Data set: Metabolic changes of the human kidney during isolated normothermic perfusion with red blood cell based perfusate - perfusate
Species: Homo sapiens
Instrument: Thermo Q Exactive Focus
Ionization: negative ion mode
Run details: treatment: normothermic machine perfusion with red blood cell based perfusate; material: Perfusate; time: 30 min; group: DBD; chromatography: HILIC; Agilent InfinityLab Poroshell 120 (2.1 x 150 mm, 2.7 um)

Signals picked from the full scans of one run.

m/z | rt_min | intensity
584.976 | 11.75 | 1.3e5
626.838 | 11.76 | 3.1e5
704.850 | 11.76 | 2.5e5
357.910 | 11.76 | 1.9e5
907.850 | 11.76 | 1.4e5
813.964 | 11.76 | 1.2e5
366.983 | 11.76 | 1.9e5
643.410 | 11.77 | 2.8e5
93.982 | 11.77 | 2.0e5
889.794 | 11.77 | 1.7e5
79.966 | 11.77 | 1.1e5
76.979 | 11.77 | 2.9e5
711.361 | 11.78 | 1.1e5
713.836 | 11.78 | 2.9e5
111.009 | 11.78 | 1.5e5
70.419 | 11.78 | 1.4e5
791.828 | 11.79 | 2.8e5
202.988 | 11.79 | 1.8e5
570.800 | 11.79 | 1.8e5
350.049 | 11.79 | 1.2e5
496.026 | 11.79 | 1.2e5
86.975 | 11.80 | 2.8e5
819.871 | 11.80 | 2.3e5
350.750 | 11.81 | 2.9e5
394.836 | 11.81 | 2.1e5
177.964 | 11.81 | 1.9e5
636.823 | 11.81 | 1.6e5
974.274 | 11.81 | 1.4e5
615.367 | 11.81 | 1.2e5
548.844 | 11.82 | 2.0e5
412.847 | 11.82 | 1.7e5
388.877 | 11.82 | 1.2e5
329.030 | 11.82 | 1.1e5
115.003 | 11.82 | 1.1e5
467.362 | 11.82 | 1.1e5
121.039 | 11.83 | 2.5e5
403.832 | 11.83 | 1.9e5
446.027 | 11.83 | 1.6e5
294.890 | 11.83 | 1.2e5
312.965 | 11.83 | 9.5e4
268.938 | 11.84 | 1.5e5
802.799 | 11.84 | 1.0e5
138.013 | 11.84 | 9.8e4
579.795 | 11.84 | 9.0e4
714.816 | 11.85 | 1.3e5
313.355 | 11.85 | 1.1e5
759.934 | 11.85 | 2.7e5
272.887 | 11.85 | 2.0e5
199.957 | 11.85 | 2.0e5
201.026 | 11.85 | 1.6e5
123.022 | 11.85 | 1.2e5
99.006 | 11.85 | 8.1e4
732.390 | 11.86 | 1.3e5
813.964 | 11.86 | 1.0e5
902.750 | 11.86 | 9.2e4
87.045 | 11.86 | 7.4e4
640.002 | 11.86 | 1.4e5
217.003 | 11.86 | 1.3e5
819.872 | 11.86 | 1.0e5
465.041 | 11.86 | 9.8e4
366.983 | 11.87 | 1.7e5
348.816 | 11.87 | 1.2e5
292.087 | 11.87 | 7.5e4
320.062 | 11.88 | 3.0e5
88.040 | 11.88 | 7.4e4
291.484 | 11.88 | 7.0e4
175.007 | 11.89 | 3.0e5
111.000 | 11.89 | 6.3e4
111.009 | 11.89 | 1.2e5
802.799 | 11.90 | 7.7e4
166.975 | 11.90 | 2.5e5
193.911 | 11.90 | 1.3e5
101.024 | 11.90 | 1.3e5
256.871 | 11.90 | 1.0e5
130.087 | 11.90 | 9.3e4
79.966 | 11.90 | 7.0e4
270.908 | 11.91 | 9.8e4
235.923 | 11.91 | 8.9e4
450.845 | 11.92 | 1.5e5
504.994 | 11.92 | 7.9e4
173.742 | 11.92 | 1.3e5
518.901 | 11.92 | 9.3e4
548.845 | 11.92 | 9.0e4
196.914 | 11.93 | 1.9e5
446.027 | 11.93 | 1.2e5
291.035 | 11.93 | 7.6e4
171.103 | 11.93 | 1.0e5
350.738 | 11.94 | 1.5e5
76.979 | 11.94 | 1.2e5
159.893 | 11.94 | 1.2e5
889.793 | 11.94 | 5.7e4
78.956 | 11.94 | 1.6e5
165.951 | 11.94 | 1.1e5
164.895 | 11.94 | 7.9e4
162.893 | 11.95 | 1.6e5
324.936 | 11.95 | 6.0e4
159.103 | 11.95 | 1.9e5
128.035 | 11.95 | 1.5e5
332.083 | 11.95 | 1.3e5
172.901 | 11.95 | 1.2e5
85.029 | 11.95 | 1.1e5
276.880 | 11.95 | 1.1e5
349.099 | 11.95 | 9.0e4
366.044 | 11.96 | 8.6e4
412.847 | 11.97 | 9.8e4
119.000 | 11.97 | 5.4e4
135.971 | 11.97 | 1.8e5
975.293 | 11.97 | 4.6e4
294.998 | 11.98 | 9.4e4
440.915 | 11.98 | 5.5e4
79.966 | 11.98 | 4.0e4
156.895 | 11.99 | 1.8e5
350.749 | 11.99 | 1.4e5
313.355 | 11.99 | 7.7e4
122.033 | 11.99 | 5.7e4
306.875 | 12.00 | 2.1e5
348.816 | 12.00 | 1.0e5
311.168 | 12.00 | 3.7e4
351.091 | 12.00 | 1.5e5
378.912 | 12.00 | 7.6e4
360.958 | 12.00 | 6.9e4
281.248 | 12.01 | 5.2e4
902.748 | 12.01 | 5.2e4
585.972 | 12.01 | 4.2e4
311.352 | 12.01 | 3.7e4
168.050 | 12.01 | 7.8e4
98.967 | 12.01 | 4.4e4
315.254 | 12.01 | 3.7e4
481.839 | 12.02 | 5.8e4
264.952 | 12.02 | 7.4e4
128.951 | 12.02 | 5.2e4
308.877 | 12.03 | 5.1e4
234.379 | 12.03 | 4.2e4
568.840 | 12.03 | 3.7e4
809.804 | 12.04 | 9.9e4
168.980 | 12.04 | 5.6e4
985.761 | 12.04 | 4.7e4
171.139 | 12.04 | 9.5e4
171.103 | 12.04 | 8.1e4
182.093 | 12.04 | 7.5e4
124.040 | 12.04 | 7.4e4
176.183 | 12.04 | 7.4e4
280.389 | 12.04 | 7.1e4
272.063 | 12.04 | 5.1e4
160.892 | 12.04 | 4.9e4
307.876 | 12.05 | 1.9e5
393.857 | 12.05 | 1.0e5
897.782 | 12.05 | 7.6e4
125.900 | 12.05 | 4.3e4
135.045 | 12.05 | 4.2e4
167.057 | 12.06 | 1.0e5
157.005 | 12.06 | 7.3e4
256.871 | 12.06 | 5.7e4
394.872 | 12.06 | 4.1e4
633.843 | 12.07 | 1.0e5
721.823 | 12.07 | 9.0e4
160.893 | 12.07 | 5.3e4
740.801 | 12.08 | 1.8e5
348.104 | 12.08 | 1.1e5
253.216 | 12.08 | 5.0e4
290.107 | 12.08 | 4.3e4
460.860 | 12.08 | 4.1e4
414.980 | 12.09 | 1.4e5
187.107 | 12.09 | 8.4e4
344.319 | 12.09 | 5.2e4
313.356 | 12.09 | 4.8e4
182.094 | 12.10 | 9.2e4
234.378 | 12.11 | 5.7e4
147.066 | 12.11 | 3.4e4
168.980 | 12.11 | 6.8e4
113.024 | 12.11 | 3.7e4
566.839 | 12.12 | 1.3e5
652.821 | 12.12 | 6.9e4
916.761 | 12.12 | 6.0e4
797.889 | 12.12 | 6.0e4
274.938 | 12.12 | 5.2e4
315.254 | 12.12 | 3.4e4
175.006 | 12.12 | 1.5e5
162.982 | 12.12 | 7.3e4
847.759 | 12.12 | 4.6e4
254.370 | 12.12 | 4.2e4
115.007 | 12.13 | 2.7e5
182.093 | 12.13 | 7.1e4
350.749 | 12.13 | 4.3e4
117.056 | 12.13 | 3.9e4
151.040 | 12.13 | 3.4e4
370.865 | 12.13 | 3.3e4
545.862 | 12.14 | 5.0e4
164.011 | 12.14 | 8.4e4
157.087 | 12.14 | 7.9e4
828.781 | 12.14 | 4.5e4
83.033 | 12.14 | 3.9e4
153.992 | 12.14 | 3.8e4
171.102 | 12.15 | 8.3e4
778.756 | 12.15 | 8.2e4
131.071 | 12.15 | 7.6e4
224.096 | 12.15 | 5.3e4
486.853 | 12.15 | 5.2e4
452.936 | 12.15 | 4.1e4
348.001 | 12.15 | 3.7e4
